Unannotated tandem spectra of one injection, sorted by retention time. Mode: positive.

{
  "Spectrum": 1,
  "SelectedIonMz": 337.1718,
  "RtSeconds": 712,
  "ions": [[131.002, 474], [155.003, 491], [165.025, 500], [170.997, 999], [172.992, 433], [174.994, 537], [184.988, 420], [185.013, 680], [189.010, 610], [199.028, 623]]
}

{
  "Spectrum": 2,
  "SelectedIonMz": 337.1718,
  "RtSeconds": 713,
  "ions": [[143.000, 710], [153.024, 595], [155.002, 578], [170.999, 888], [174.991, 742], [184.988, 493], [185.014, 969], [189.007, 999], [199.028, 525], [225.047, 628]]
}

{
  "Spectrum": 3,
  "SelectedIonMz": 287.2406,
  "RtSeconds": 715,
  "ions": [[123.120, 149], [135.081, 244], [143.091, 171], [171.112, 144], [175.114, 194], [185.128, 181], [199.149, 207], [269.226, 241], [285.227, 272], [287.240, 999]]
}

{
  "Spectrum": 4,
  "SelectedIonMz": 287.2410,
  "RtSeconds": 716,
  "ions": [[119.090, 291], [133.103, 328], [135.084, 261], [145.100, 251], [157.106, 269], [159.120, 228], [177.134, 227], [185.136, 305], [285.226, 265], [287.242, 999]]
}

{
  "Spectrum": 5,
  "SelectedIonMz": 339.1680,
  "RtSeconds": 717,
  "ions": [[131.002, 700], [140.987, 480], [165.023, 418], [170.996, 625], [172.992, 447], [174.993, 999], [176.991, 421], [184.988, 402], [185.014, 816], [189.006, 929]]
}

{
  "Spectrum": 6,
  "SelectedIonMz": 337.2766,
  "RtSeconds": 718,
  "ions": [[131.003, 589], [143.001, 627], [151.007, 533], [154.000, 589], [164.999, 589], [170.999, 840], [174.995, 812], [185.013, 999], [189.009, 960], [199.006, 817]]
}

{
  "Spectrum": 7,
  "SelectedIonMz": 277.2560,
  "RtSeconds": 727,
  "ions": [[115.963, 95], [121.032, 88], [123.085, 120], [133.108, 88], [137.106, 86], [149.025, 999], [150.031, 151], [175.149, 87], [237.150, 114], [255.062, 95]]
}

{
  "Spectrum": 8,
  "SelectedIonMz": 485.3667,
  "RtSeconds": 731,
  "ions": [[162.914, 105], [166.032, 90], [175.091, 89], [179.101, 82], [188.083, 95], [207.835, 89], [227.021, 90], [266.972, 91], [276.239, 84], [485.367, 999]]
}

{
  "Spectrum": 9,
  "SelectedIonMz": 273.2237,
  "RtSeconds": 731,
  "ions": [[52.918, 181], [119.088, 308], [145.103, 191], [159.098, 219], [159.118, 231], [165.133, 194], [171.123, 266], [192.024, 194], [201.168, 214], [273.226, 999]]
}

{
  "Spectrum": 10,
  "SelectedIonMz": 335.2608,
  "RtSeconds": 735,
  "ions": [[109.123, 86], [149.026, 136], [179.008, 114], [179.037, 79], [187.149, 135], [200.905, 77], [203.880, 86], [205.222, 77], [303.229, 77], [335.258, 999]]
}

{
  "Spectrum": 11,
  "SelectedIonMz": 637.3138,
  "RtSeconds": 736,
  "ions": [[327.233, 137], [335.260, 219], [337.028, 316], [393.092, 448], [525.188, 367], [526.189, 152], [581.250, 999], [582.254, 286], [583.252, 140], [637.319, 282]]
}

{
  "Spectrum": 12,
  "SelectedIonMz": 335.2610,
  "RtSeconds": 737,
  "ions": [[109.104, 88], [144.009, 71], [147.117, 70], [149.024, 178], [149.065, 67], [151.135, 77], [167.048, 67], [218.113, 74], [245.770, 72], [335.258, 999]]
}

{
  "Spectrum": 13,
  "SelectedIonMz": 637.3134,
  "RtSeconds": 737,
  "ions": [[147.120, 192], [327.231, 147], [335.258, 260], [337.029, 350], [393.094, 539], [469.122, 185], [525.187, 320], [581.251, 999], [582.251, 357], [637.315, 352]]
}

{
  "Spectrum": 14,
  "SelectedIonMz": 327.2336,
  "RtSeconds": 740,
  "ions": [[147.141, 111], [215.894, 154], [216.893, 125], [217.890, 136], [222.868, 124], [230.871, 126], [233.900, 145], [238.885, 134], [253.252, 146], [327.235, 999]]
}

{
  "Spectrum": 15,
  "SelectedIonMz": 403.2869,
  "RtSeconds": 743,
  "ions": [[120.087, 129], [137.063, 999], [138.068, 169], [157.026, 124], [163.077, 145], [177.093, 493], [191.110, 178], [234.077, 224], [245.190, 179], [403.289, 276]]
}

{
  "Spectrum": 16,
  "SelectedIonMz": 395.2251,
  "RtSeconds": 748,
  "ions": [[143.003, 593], [158.997, 856], [170.998, 573], [173.012, 824], [174.992, 849], [184.987, 681], [185.012, 650], [189.008, 999], [199.028, 814], [313.170, 736]]
}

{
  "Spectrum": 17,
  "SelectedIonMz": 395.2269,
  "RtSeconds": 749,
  "ions": [[158.996, 633], [170.997, 809], [172.989, 561], [173.013, 726], [174.994, 999], [176.989, 507], [184.988, 717], [189.008, 639], [191.003, 430], [313.173, 658]]
}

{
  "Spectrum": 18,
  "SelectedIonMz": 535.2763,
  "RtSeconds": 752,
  "ions": [[311.222, 68], [395.085, 57], [413.103, 64], [436.255, 66], [437.274, 55], [449.247, 64], [506.227, 93], [507.280, 118], [508.276, 56], [535.276, 999]]
}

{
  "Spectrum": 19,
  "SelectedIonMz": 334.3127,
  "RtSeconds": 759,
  "ions": [[109.104, 227], [112.091, 160], [135.120, 198], [137.098, 284], [145.100, 153], [151.114, 323], [154.127, 161], [166.125, 182], [210.183, 194], [334.315, 999]]
}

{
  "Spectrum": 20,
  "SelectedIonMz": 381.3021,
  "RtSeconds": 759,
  "ions": [[131.002, 364], [167.039, 462], [170.996, 475], [172.991, 325], [174.992, 493], [185.012, 999], [189.008, 525], [191.004, 374], [199.006, 336], [199.028, 509]]
}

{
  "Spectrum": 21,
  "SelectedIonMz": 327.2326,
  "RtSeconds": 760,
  "ions": [[98.989, 92], [110.102, 87], [154.143, 89], [167.004, 90], [177.096, 90], [213.101, 87], [215.886, 151], [248.260, 98], [281.303, 97], [327.234, 999]]
}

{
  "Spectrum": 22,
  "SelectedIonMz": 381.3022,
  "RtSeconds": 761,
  "ions": [[131.003, 492], [153.023, 579], [170.997, 999], [174.992, 382], [184.989, 394], [185.013, 922], [189.007, 539], [199.003, 391], [199.028, 599], [203.026, 390]]
}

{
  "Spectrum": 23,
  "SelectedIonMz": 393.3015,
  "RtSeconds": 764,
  "ions": [[111.043, 271], [153.024, 287], [160.992, 277], [173.014, 309], [174.995, 360], [185.013, 317], [189.002, 387], [313.164, 365], [349.195, 263], [393.304, 999]]
}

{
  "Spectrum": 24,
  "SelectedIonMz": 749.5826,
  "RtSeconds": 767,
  "ions": [[184.078, 119], [213.168, 145], [215.179, 118], [216.189, 116], [229.193, 122], [243.212, 109], [275.202, 127], [321.267, 119], [357.283, 999], [358.283, 217]]
}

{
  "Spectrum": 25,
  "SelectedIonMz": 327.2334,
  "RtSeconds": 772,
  "ions": [[101.960, 117], [210.886, 186], [215.893, 161], [217.887, 142], [233.902, 197], [234.903, 207], [240.875, 149], [262.909, 128], [265.891, 125], [327.233, 999]]
}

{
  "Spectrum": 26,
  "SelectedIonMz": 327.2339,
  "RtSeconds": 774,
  "ions": [[115.964, 107], [117.965, 84], [173.106, 87], [215.893, 230], [230.867, 92], [233.901, 178], [238.883, 120], [245.880, 118], [271.214, 85], [327.233, 999]]
}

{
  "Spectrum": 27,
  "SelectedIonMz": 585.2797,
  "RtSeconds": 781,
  "ions": [[139.109, 45], [194.971, 45], [271.146, 94], [282.308, 45], [299.143, 999], [300.145, 305], [301.145, 70], [341.844, 51], [386.142, 46], [583.443, 62]]
}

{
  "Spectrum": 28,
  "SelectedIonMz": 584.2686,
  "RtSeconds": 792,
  "ions": [[227.120, 44], [269.108, 30], [286.134, 217], [287.139, 59], [299.142, 999], [300.146, 203], [301.153, 36], [584.273, 43]]
}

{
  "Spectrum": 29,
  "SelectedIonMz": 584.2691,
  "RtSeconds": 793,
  "ions": [[211.087, 38], [227.120, 72], [269.107, 33], [286.134, 315], [287.136, 65], [297.127, 50], [299.143, 999], [300.146, 249], [301.152, 55], [584.268, 69]]
}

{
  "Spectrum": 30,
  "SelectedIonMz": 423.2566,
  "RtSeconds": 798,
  "ions": [[158.998, 652], [173.015, 654], [174.994, 999], [177.009, 476], [189.010, 591], [191.004, 725], [197.067, 498], [199.021, 528], [227.054, 476], [341.200, 702]]
}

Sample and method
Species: Homo sapiens
MS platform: maXis
Study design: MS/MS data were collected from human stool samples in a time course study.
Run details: material: stool; method: maXis instrument, MS/MS
Title: Human Stool Study from Human Stool
Tags: Human, Time Course, Stool
Repository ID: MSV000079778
